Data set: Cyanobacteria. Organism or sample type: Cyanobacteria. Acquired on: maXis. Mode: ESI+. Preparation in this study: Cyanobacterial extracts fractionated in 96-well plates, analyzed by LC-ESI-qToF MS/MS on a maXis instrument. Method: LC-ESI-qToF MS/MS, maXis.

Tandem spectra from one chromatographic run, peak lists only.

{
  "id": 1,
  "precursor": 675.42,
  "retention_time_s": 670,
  "moz": [117.39, 142.09, 145.77, 146.12, 158.98, 226.95, 235.15, 251.94, 275.17, 302.17, 320.85, 362.93, 401.95, 419.17, 452.51, 501.05, 547.41, 549.09, 611.49, 672.48, 675.42, 675.57],
  "height": [9, 9, 10, 10, 10, 14, 10, 10, 8, 9, 10, 8, 9, 9, 8, 9, 9, 8, 8, 8, 100, 13]
}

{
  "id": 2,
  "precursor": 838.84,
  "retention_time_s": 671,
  "moz": [129.57, 158.96, 226.95, 279.20, 288.99, 336.92, 343.31, 362.92, 430.91, 473.87, 498.89, 555.22, 566.88, 583.24, 610.61, 634.88, 702.86, 703.86, 706.56, 706.65, 828.43, 838.87],
  "height": [11, 18, 100, 9, 9, 9, 8, 26, 27, 9, 18, 12, 15, 11, 8, 26, 24, 13, 15, 8, 8, 10]
}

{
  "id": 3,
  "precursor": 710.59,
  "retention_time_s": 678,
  "moz": [86.11, 205.70, 236.15, 301.17, 311.26, 428.33, 438.17, 446.36, 454.36, 472.36, 473.37, 474.38, 494.62, 573.13, 619.49, 620.50, 664.47, 706.55, 707.57, 708.59, 710.60, 710.75],
  "height": [10, 10, 41, 21, 11, 13, 12, 10, 14, 29, 10, 29, 11, 12, 20, 10, 10, 31, 18, 29, 100, 13]
}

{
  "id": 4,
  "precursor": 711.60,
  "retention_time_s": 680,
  "moz": [90.88, 158.96, 190.66, 226.95, 236.15, 237.16, 385.25, 388.90, 420.41, 444.89, 456.36, 457.37, 472.36, 474.38, 475.38, 500.40, 574.51, 620.50, 634.52, 647.60, 708.64, 711.60],
  "height": [15, 19, 17, 24, 26, 21, 19, 19, 16, 16, 26, 20, 25, 50, 21, 15, 15, 18, 19, 15, 15, 100]
}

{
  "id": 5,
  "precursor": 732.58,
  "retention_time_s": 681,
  "moz": [144.11, 226.95, 362.93, 363.93, 393.56, 430.92, 431.92, 459.25, 465.23, 474.37, 494.57, 498.90, 502.87, 548.63, 566.90, 645.52, 646.50, 677.83, 730.54, 730.62, 732.58, 732.82],
  "height": [8, 46, 55, 13, 9, 50, 9, 10, 9, 13, 24, 21, 9, 9, 10, 18, 9, 11, 12, 11, 100, 22]
}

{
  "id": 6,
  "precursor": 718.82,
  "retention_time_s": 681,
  "moz": [111.12, 118.97, 121.10, 174.94, 189.09, 193.31, 201.13, 218.93, 226.95, 236.60, 242.93, 244.86, 385.38, 447.90, 498.91, 652.46, 709.89, 715.64, 716.42, 716.79, 718.64, 718.81],
  "height": [11, 10, 12, 12, 11, 9, 10, 9, 15, 12, 9, 14, 11, 18, 11, 11, 13, 14, 11, 20, 48, 100]
}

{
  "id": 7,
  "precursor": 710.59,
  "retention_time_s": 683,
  "moz": [226.96, 236.15, 237.15, 381.30, 447.34, 472.36, 473.37, 474.38, 476.38, 495.57, 497.45, 608.37, 619.49, 620.50, 621.49, 632.51, 663.44, 706.56, 707.56, 708.50, 708.56, 710.59],
  "height": [11, 17, 5, 5, 6, 10, 11, 15, 5, 5, 5, 5, 8, 6, 7, 6, 5, 15, 27, 7, 5, 100]
}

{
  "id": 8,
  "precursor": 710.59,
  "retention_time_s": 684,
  "moz": [226.96, 236.15, 237.15, 428.33, 430.91, 446.35, 456.37, 472.36, 474.38, 475.38, 498.89, 500.40, 501.40, 607.40, 619.48, 620.49, 706.56, 707.49, 707.56, 708.49, 708.57, 710.60],
  "height": [9, 13, 6, 6, 9, 6, 7, 12, 10, 7, 6, 5, 5, 5, 5, 15, 16, 6, 10, 8, 11, 100]
}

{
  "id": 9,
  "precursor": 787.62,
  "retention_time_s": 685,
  "moz": [80.34, 148.00, 194.16, 201.16, 227.95, 230.06, 573.28, 696.52, 697.51, 709.56, 718.63, 718.73, 719.64, 720.19, 720.61, 740.61, 783.60, 784.59, 785.44, 785.55, 785.61, 787.61],
  "height": [10, 11, 12, 10, 12, 10, 12, 29, 20, 12, 100, 12, 36, 13, 15, 10, 27, 27, 9, 11, 11, 15]
}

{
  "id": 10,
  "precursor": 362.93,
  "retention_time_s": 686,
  "moz": [77.99, 90.98, 136.18, 141.13, 158.97, 177.83, 190.31, 217.12, 226.95, 228.95, 265.22, 284.17, 329.21, 336.77, 360.20, 360.23, 361.14, 361.18, 361.23, 363.18, 363.24, 363.29],
  "height": [8, 6, 6, 7, 100, 7, 6, 6, 93, 6, 6, 9, 13, 8, 7, 26, 6, 11, 12, 13, 17, 8]
}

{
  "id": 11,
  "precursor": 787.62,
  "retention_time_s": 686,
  "moz": [226.95, 227.00, 362.94, 430.91, 442.34, 447.90, 494.57, 500.39, 522.36, 652.96, 696.53, 697.54, 710.56, 718.63, 719.64, 720.64, 740.62, 783.59, 784.60, 785.60, 786.06, 787.62],
  "height": [32, 8, 11, 9, 10, 10, 9, 9, 12, 8, 9, 12, 9, 100, 54, 14, 14, 25, 34, 16, 8, 11]
}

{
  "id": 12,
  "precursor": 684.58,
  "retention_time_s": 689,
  "moz": [144.10, 158.96, 226.96, 235.51, 236.15, 237.15, 252.26, 298.28, 407.24, 428.35, 430.90, 446.35, 447.34, 456.29, 456.36, 474.38, 475.38, 500.97, 682.12, 682.55, 684.46, 684.58],
  "height": [6, 6, 6, 6, 34, 9, 6, 6, 7, 24, 7, 22, 18, 7, 14, 35, 31, 7, 6, 9, 6, 100]
}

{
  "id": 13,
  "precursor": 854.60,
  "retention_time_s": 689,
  "moz": [60.15, 160.97, 182.01, 226.95, 349.28, 362.92, 385.93, 395.35, 468.37, 471.78, 582.87, 584.87, 696.52, 718.63, 719.64, 720.65, 773.53, 787.66, 821.73, 850.66, 851.70, 854.56],
  "height": [7, 6, 7, 15, 6, 6, 6, 7, 8, 6, 9, 7, 9, 100, 47, 11, 7, 7, 6, 10, 8, 7]
}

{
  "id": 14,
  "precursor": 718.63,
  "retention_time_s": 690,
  "moz": [121.63, 123.13, 137.06, 163.15, 199.18, 222.76, 226.95, 235.13, 236.15, 254.16, 294.93, 329.24, 333.27, 367.23, 448.93, 495.56, 525.85, 714.21, 714.58, 715.78, 718.63, 718.81],
  "height": [4, 5, 4, 4, 4, 5, 7, 4, 4, 4, 4, 4, 4, 4, 4, 4, 4, 4, 4, 4, 100, 23]
}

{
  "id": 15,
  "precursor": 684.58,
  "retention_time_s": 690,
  "moz": [116.17, 144.10, 169.16, 184.28, 200.13, 218.14, 226.96, 236.15, 237.15, 243.94, 264.27, 293.16, 356.01, 428.33, 446.34, 447.35, 457.37, 474.38, 475.38, 681.57, 682.50, 684.58],
  "height": [6, 6, 7, 6, 6, 10, 14, 45, 12, 8, 6, 6, 6, 10, 31, 10, 8, 56, 28, 8, 6, 100]
}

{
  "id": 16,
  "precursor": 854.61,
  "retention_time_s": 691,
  "moz": [226.97, 369.31, 430.92, 550.50, 557.25, 696.52, 715.74, 718.63, 719.64, 720.64, 721.65, 769.53, 782.46, 782.74, 796.80, 851.58, 851.70, 851.79, 852.57, 854.51, 854.57, 854.73],
  "height": [9, 7, 13, 8, 7, 16, 7, 100, 21, 7, 7, 7, 7, 7, 8, 8, 8, 8, 9, 7, 9, 9]
}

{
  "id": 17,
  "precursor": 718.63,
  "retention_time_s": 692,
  "moz": [107.97, 109.06, 159.12, 165.08, 216.92, 284.22, 308.89, 311.28, 325.16, 380.32, 404.33, 460.93, 476.50, 484.36, 628.50, 649.45, 714.61, 715.64, 716.52, 718.63, 718.74, 718.82],
  "height": [4, 5, 5, 5, 4, 4, 4, 4, 4, 4, 4, 4, 4, 4, 4, 4, 5, 7, 4, 100, 4, 35]
}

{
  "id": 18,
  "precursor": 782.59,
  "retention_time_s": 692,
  "moz": [225.08, 226.95, 370.30, 391.28, 421.95, 439.28, 498.32, 498.89, 695.52, 696.53, 697.54, 708.54, 709.55, 718.63, 719.63, 723.51, 741.60, 742.22, 779.56, 780.56, 780.64, 782.59],
  "height": [7, 9, 11, 8, 10, 12, 8, 8, 100, 37, 11, 27, 9, 70, 37, 10, 7, 7, 33, 23, 8, 73]
}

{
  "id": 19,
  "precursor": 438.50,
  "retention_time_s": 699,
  "moz": [106.87, 134.76, 192.11, 200.95, 214.25, 223.10, 238.69, 242.28, 263.12, 279.97, 301.02, 301.15, 301.18, 317.28, 354.33, 378.40, 420.24, 436.23, 436.27, 438.24, 438.27, 438.50],
  "height": [3, 2, 3, 2, 3, 3, 3, 3, 2, 2, 2, 2, 4, 2, 3, 2, 2, 2, 4, 2, 5, 100]
}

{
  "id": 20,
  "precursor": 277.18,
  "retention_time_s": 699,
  "moz": [64.90, 111.08, 112.34, 142.14, 227.02, 261.99, 273.37, 275.03, 275.12, 275.17, 277.14, 277.18],
  "height": [7, 12, 7, 9, 8, 8, 8, 7, 5, 12, 15, 100]
}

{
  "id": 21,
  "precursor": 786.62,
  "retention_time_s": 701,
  "moz": [122.10, 226.96, 369.30, 439.28, 441.33, 647.28, 685.44, 686.44, 695.52, 696.53, 697.53, 708.56, 718.64, 718.72, 719.64, 720.64, 721.63, 740.62, 741.61, 782.58, 783.60, 786.62],
  "height": [9, 5, 6, 6, 5, 4, 9, 5, 9, 10, 5, 4, 100, 6, 48, 14, 10, 12, 6, 20, 20, 9]
}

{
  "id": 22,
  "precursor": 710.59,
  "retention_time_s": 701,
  "moz": [236.15, 237.16, 383.14, 439.21, 446.35, 456.37, 472.37, 474.38, 475.38, 495.27, 496.27, 551.33, 552.33, 607.38, 663.45, 664.46, 665.46, 706.56, 707.56, 708.51, 710.52, 710.60],
  "height": [36, 11, 17, 16, 11, 14, 11, 57, 22, 77, 34, 48, 27, 13, 64, 24, 15, 14, 11, 50, 17, 100]
}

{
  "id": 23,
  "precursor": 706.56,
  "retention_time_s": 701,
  "moz": [226.96, 236.15, 430.92, 439.20, 440.21, 472.37, 474.38, 495.27, 496.27, 498.88, 551.33, 552.34, 607.39, 608.40, 619.49, 632.52, 663.45, 664.46, 665.46, 703.41, 703.45, 706.56],
  "height": [12, 27, 15, 35, 20, 14, 25, 100, 19, 12, 49, 25, 17, 16, 32, 14, 93, 47, 15, 12, 12, 65]
}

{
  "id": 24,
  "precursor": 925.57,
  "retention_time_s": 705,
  "moz": [63.91, 158.96, 211.80, 226.95, 227.96, 261.14, 263.12, 264.13, 266.07, 267.11, 321.92, 348.28, 577.28, 582.79, 608.38, 685.43, 876.59, 921.72, 922.00, 922.72, 923.01, 925.54],
  "height": [8, 18, 8, 100, 12, 19, 57, 11, 9, 8, 8, 8, 8, 10, 11, 12, 8, 11, 15, 12, 10, 8]
}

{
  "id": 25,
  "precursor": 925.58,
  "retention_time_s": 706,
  "moz": [79.15, 111.12, 158.97, 225.37, 226.95, 227.95, 228.96, 259.12, 263.05, 263.13, 263.16, 264.12, 320.85, 393.29, 649.22, 685.43, 686.43, 718.63, 921.61, 922.01, 923.03, 925.60],
  "height": [8, 8, 29, 8, 100, 12, 15, 9, 8, 55, 10, 18, 9, 8, 12, 11, 15, 20, 8, 36, 9, 10]
}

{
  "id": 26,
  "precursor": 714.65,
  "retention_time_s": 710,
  "moz": [158.96, 177.08, 226.95, 233.18, 385.23, 441.22, 447.35, 455.36, 473.36, 474.39, 475.38, 476.37, 476.42, 507.02, 512.85, 647.28, 677.34, 710.60, 711.60, 712.20, 712.60, 714.65],
  "height": [14, 13, 24, 13, 12, 12, 19, 19, 20, 35, 23, 15, 16, 13, 12, 12, 15, 34, 47, 13, 23, 100]
}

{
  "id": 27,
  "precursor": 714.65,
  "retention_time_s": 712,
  "moz": [127.91, 146.12, 162.11, 226.95, 236.15, 362.92, 431.08, 472.36, 473.37, 474.38, 475.38, 476.37, 556.86, 584.06, 644.58, 666.46, 672.47, 710.52, 710.59, 711.61, 712.61, 714.64],
  "height": [20, 13, 14, 24, 24, 13, 14, 14, 42, 22, 16, 13, 14, 15, 16, 14, 17, 21, 29, 39, 29, 100]
}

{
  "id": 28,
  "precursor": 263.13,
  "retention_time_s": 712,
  "moz": [87.20, 104.93, 139.96, 157.88, 161.81, 162.09, 163.12, 165.14, 187.68, 219.11, 224.97, 234.85, 237.03, 242.71, 242.87, 248.92, 261.13, 262.83, 263.06, 263.13, 263.16, 263.20],
  "height": [6, 5, 5, 6, 5, 5, 5, 5, 5, 5, 5, 6, 5, 5, 7, 7, 61, 7, 6, 100, 23, 8]
}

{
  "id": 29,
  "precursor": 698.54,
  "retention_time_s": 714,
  "moz": [158.96, 178.10, 179.07, 218.13, 219.10, 226.95, 250.12, 255.17, 258.16, 259.13, 260.13, 299.17, 362.93, 369.24, 371.26, 430.91, 498.90, 651.53, 652.53, 678.63, 696.65, 698.53],
  "height": [8, 16, 14, 29, 13, 27, 8, 9, 23, 100, 11, 13, 23, 12, 12, 53, 21, 24, 14, 13, 25, 12]
}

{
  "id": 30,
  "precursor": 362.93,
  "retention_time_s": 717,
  "moz": [47.22, 55.86, 102.33, 122.61, 122.87, 156.99, 158.96, 160.59, 204.31, 226.95, 227.93, 227.96, 262.10, 263.10, 293.21, 304.27, 360.23, 361.20, 361.30, 362.69, 363.17, 363.24],
  "height": [5, 5, 7, 6, 5, 5, 76, 4, 5, 100, 5, 9, 5, 6, 5, 5, 15, 14, 5, 6, 5, 17]
}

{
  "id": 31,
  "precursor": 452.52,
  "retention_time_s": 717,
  "moz": [158.96, 213.33, 215.25, 216.92, 226.95, 247.10, 352.81, 382.31, 413.26, 450.14, 450.21, 452.52],
  "height": [7, 8, 7, 8, 7, 11, 8, 7, 5, 9, 17, 100]
}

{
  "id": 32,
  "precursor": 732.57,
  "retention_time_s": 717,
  "moz": [100.40, 158.96, 226.95, 236.15, 362.92, 430.91, 456.36, 474.38, 475.39, 480.37, 494.56, 495.55, 498.38, 645.51, 646.51, 647.50, 658.53, 687.44, 688.44, 729.53, 732.58, 732.82],
  "height": [27, 35, 70, 34, 38, 73, 41, 71, 41, 26, 34, 35, 34, 77, 34, 45, 32, 64, 38, 35, 100, 28]
}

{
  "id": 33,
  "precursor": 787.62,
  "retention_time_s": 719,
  "moz": [122.10, 130.18, 158.96, 226.95, 243.94, 362.93, 494.57, 515.88, 552.34, 648.92, 650.59, 685.42, 696.52, 718.28, 718.63, 719.64, 720.50, 720.64, 782.61, 783.60, 784.60, 787.62],
  "height": [22, 10, 15, 33, 12, 14, 10, 13, 15, 10, 10, 10, 25, 11, 100, 46, 12, 14, 10, 22, 26, 19]
}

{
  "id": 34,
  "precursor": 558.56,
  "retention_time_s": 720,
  "moz": [137.79, 158.97, 208.87, 218.92, 219.93, 226.95, 255.58, 336.93, 340.20, 349.36, 354.89, 357.86, 429.56, 488.10, 488.87, 489.07, 513.89, 526.33, 535.29, 555.83, 556.36, 558.56],
  "height": [5, 6, 5, 6, 7, 15, 6, 6, 6, 6, 6, 8, 7, 9, 6, 6, 7, 9, 8, 8, 8, 100]
}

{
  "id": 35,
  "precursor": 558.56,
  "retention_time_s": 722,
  "moz": [109.02, 158.97, 205.08, 216.93, 254.28, 333.82, 334.31, 345.24, 352.90, 362.92, 371.25, 376.33, 411.29, 421.33, 461.46, 495.02, 520.01, 525.85, 555.31, 556.42, 556.54, 558.56],
  "height": [5, 6, 5, 6, 4, 5, 4, 5, 5, 4, 7, 4, 6, 5, 4, 5, 4, 5, 6, 5, 5, 100]
}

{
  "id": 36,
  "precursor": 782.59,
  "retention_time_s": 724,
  "moz": [118.12, 122.10, 123.09, 142.13, 226.96, 430.92, 431.91, 446.87, 685.44, 686.43, 695.52, 695.59, 696.53, 708.56, 709.57, 718.64, 719.64, 779.51, 779.57, 780.51, 780.61, 782.59],
  "height": [7, 8, 7, 5, 19, 12, 7, 6, 12, 6, 19, 6, 12, 5, 6, 15, 9, 6, 14, 8, 6, 100]
}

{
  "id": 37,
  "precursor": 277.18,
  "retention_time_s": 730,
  "moz": [118.09, 123.04, 162.94, 185.81, 212.22, 219.10, 252.58, 259.99, 261.11, 270.96, 275.12, 275.16, 276.98, 277.09, 277.14, 277.18],
  "height": [5, 6, 7, 5, 5, 6, 6, 5, 7, 7, 4, 6, 7, 5, 37, 100]
}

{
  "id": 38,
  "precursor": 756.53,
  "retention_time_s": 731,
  "moz": [108.95, 158.96, 226.95, 236.16, 456.37, 474.38, 522.15, 522.39, 563.11, 618.21, 622.45, 669.51, 671.52, 672.52, 672.92, 684.56, 685.55, 687.59, 711.38, 753.55, 754.66, 756.52],
  "height": [18, 23, 24, 16, 23, 76, 16, 19, 16, 17, 18, 24, 100, 77, 16, 21, 19, 17, 15, 17, 34, 55]
}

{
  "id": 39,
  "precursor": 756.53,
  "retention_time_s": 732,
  "moz": [226.95, 267.11, 294.94, 303.27, 362.93, 456.37, 457.84, 473.77, 474.37, 522.44, 671.53, 672.53, 673.54, 684.54, 685.43, 685.54, 686.44, 699.51, 711.38, 712.39, 753.55, 756.53],
  "height": [15, 13, 13, 12, 19, 19, 11, 11, 42, 11, 100, 45, 17, 18, 13, 15, 15, 17, 14, 15, 12, 33]
}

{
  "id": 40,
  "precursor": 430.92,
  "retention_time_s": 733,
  "moz": [50.93, 82.99, 90.98, 126.52, 129.00, 139.03, 158.96, 174.71, 186.13, 226.95, 227.95, 304.20, 347.25, 362.24, 362.93, 374.13, 428.23, 428.30, 429.32, 429.37, 431.22],
  "height": [8, 5, 12, 7, 7, 8, 21, 7, 7, 100, 13, 7, 6, 6, 5, 8, 8, 5, 7, 4, 5]
}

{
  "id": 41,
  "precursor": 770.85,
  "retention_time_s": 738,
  "moz": [106.95, 158.96, 226.95, 227.96, 235.13, 236.15, 256.09, 362.03, 362.93, 430.91, 488.38, 498.90, 499.90, 566.88, 567.88, 634.88, 636.44, 702.87, 704.60, 768.63, 770.59, 770.82],
  "height": [10, 60, 85, 21, 10, 12, 10, 10, 38, 85, 13, 100, 9, 58, 11, 50, 10, 24, 19, 10, 10, 15]
}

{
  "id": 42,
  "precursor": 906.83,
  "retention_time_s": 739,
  "moz": [46.78, 156.59, 158.96, 226.95, 292.97, 300.07, 362.93, 363.93, 430.91, 498.90, 566.89, 634.87, 635.88, 702.86, 770.84, 771.85, 838.84, 903.57, 903.75, 904.60, 906.67, 906.84],
  "height": [11, 10, 21, 100, 10, 11, 47, 11, 40, 16, 22, 42, 18, 25, 36, 15, 13, 16, 18, 14, 21, 15]
}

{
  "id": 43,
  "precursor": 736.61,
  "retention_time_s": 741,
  "moz": [158.96, 162.11, 226.96, 236.15, 239.25, 362.93, 430.91, 456.36, 474.38, 475.39, 476.38, 480.36, 498.38, 498.89, 499.38, 500.40, 645.51, 733.57, 734.60, 734.84, 736.49, 736.61],
  "height": [7, 5, 16, 16, 5, 10, 8, 12, 55, 15, 5, 6, 16, 5, 14, 5, 6, 7, 5, 5, 7, 100]
}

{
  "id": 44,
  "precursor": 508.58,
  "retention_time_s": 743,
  "moz": [175.96, 226.95, 228.24, 240.24, 240.27, 256.26, 270.31, 280.30, 283.31, 284.30, 291.20, 301.17, 304.98, 345.57, 437.16, 442.87, 464.52, 466.55, 488.53, 499.18, 505.51, 508.58],
  "height": [5, 7, 5, 5, 5, 10, 5, 5, 5, 5, 7, 5, 5, 7, 5, 5, 6, 5, 6, 5, 5, 100]
}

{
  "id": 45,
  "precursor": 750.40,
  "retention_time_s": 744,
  "moz": [196.09, 311.25, 341.83, 409.23, 430.91, 466.53, 505.26, 589.60, 666.37, 693.37, 694.36, 709.38, 710.06, 710.38, 711.38, 712.38, 713.37, 746.84, 747.86, 748.85, 750.51, 750.62],
  "height": [6, 6, 7, 7, 10, 8, 7, 7, 6, 7, 9, 100, 6, 38, 57, 16, 7, 15, 14, 11, 8, 8]
}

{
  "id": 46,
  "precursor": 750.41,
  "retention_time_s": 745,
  "moz": [226.95, 430.92, 447.90, 495.56, 693.36, 695.36, 699.61, 709.06, 709.38, 710.39, 710.64, 711.38, 712.38, 713.39, 746.85, 747.56, 747.85, 748.60, 748.83, 750.39, 750.47, 750.51],
  "height": [6, 3, 2, 3, 8, 3, 2, 3, 100, 41, 3, 59, 21, 4, 10, 3, 7, 4, 4, 5, 3, 3]
}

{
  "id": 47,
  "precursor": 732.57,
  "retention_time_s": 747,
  "moz": [226.95, 227.95, 264.57, 362.93, 388.84, 397.29, 413.38, 415.02, 430.91, 432.92, 474.38, 475.38, 492.56, 495.57, 498.37, 566.89, 568.91, 645.50, 732.57, 732.77, 732.83, 732.95],
  "height": [100, 26, 17, 34, 20, 18, 21, 20, 52, 19, 62, 38, 18, 19, 21, 29, 18, 27, 51, 21, 37, 20]
}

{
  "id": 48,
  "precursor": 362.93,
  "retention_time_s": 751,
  "moz": [61.67, 74.14, 83.13, 129.07, 153.34, 158.96, 159.97, 204.13, 209.15, 210.12, 217.94, 226.89, 226.95, 229.15, 237.43, 303.11, 358.63, 360.23, 361.15, 361.23, 362.69, 363.25],
  "height": [4, 3, 3, 4, 3, 67, 6, 4, 4, 4, 5, 4, 100, 3, 3, 5, 4, 6, 5, 7, 5, 6]
}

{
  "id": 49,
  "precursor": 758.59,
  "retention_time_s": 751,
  "moz": [158.96, 216.93, 226.95, 236.15, 286.99, 362.93, 391.28, 456.37, 457.36, 474.38, 475.39, 488.86, 522.37, 624.85, 625.85, 671.53, 672.53, 684.55, 713.39, 714.38, 755.81, 758.59],
  "height": [22, 13, 23, 25, 15, 21, 16, 20, 16, 100, 31, 29, 34, 15, 16, 50, 33, 16, 31, 17, 17, 77]
}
